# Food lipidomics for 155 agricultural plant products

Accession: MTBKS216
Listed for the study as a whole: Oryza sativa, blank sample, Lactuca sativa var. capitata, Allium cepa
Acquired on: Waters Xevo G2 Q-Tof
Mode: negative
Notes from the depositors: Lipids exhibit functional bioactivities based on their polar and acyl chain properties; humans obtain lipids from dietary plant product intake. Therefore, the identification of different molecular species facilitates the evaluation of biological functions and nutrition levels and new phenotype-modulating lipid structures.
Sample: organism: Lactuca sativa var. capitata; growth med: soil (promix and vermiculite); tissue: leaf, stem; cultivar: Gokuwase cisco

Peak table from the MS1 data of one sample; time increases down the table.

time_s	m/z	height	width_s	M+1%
516	938.5305	2.1e2	4	-
517	106.0383	3.8e2	2	-
517	734.4654	1.9e2	4	-
517	143.9528	1.7e2	1	-
517	182.8363	4.2e2	1	-
517	691.4367	1.7e2	3	67
518	199.8060	1.7e2	2	-
518	938.5471	2.8e2	5	-
518	829.7114	2.7e2	1	-
518	124.0487	1.5e2	3	-
519	669.4537	4.6e2	3	-
519	144.8821	4.0e2	4	-
519	136.0536	2.1e2	3	-
519	842.5988	1.9e2	2	-
519	139.0075	1.8e2	3	-
519	106.0430	1.8e2	5	-
519	320.7173	1.7e2	2	-
520	937.5234	5.5e2	2	-
520	197.8080	4.8e2	6	-
520	697.4968	2.4e2	2	-
520	670.4490	2.0e2	2	-
520	109.0437	5.4e2	3	-
520	216.9089	2.6e2	1	-
521	195.8110	4.1e2	8	-
521	219.8432	2.9e2	3	-
521	322.7153	1.9e2	5	-
521	148.0505	1.5e2	2	-
521	194.0824	3.6e2	1	-
521	673.4750	2.6e2	5	-
521	758.4703	1.6e2	3	-
522	670.4635	2.1e2	2	-
523	106.0420	1.9e2	2	-
523	110.0438	1.7e2	1	-
523	952.5375	1.5e2	1	-
523	112.9828	1.6e2	3	-
524	322.7180	3.2e2	2	-
524	692.4310	2.8e2	2	-
524	670.4543	2.5e2	2	-
524	696.4662	4.6e2	2	-
524	142.8837	3.5e2	4	-
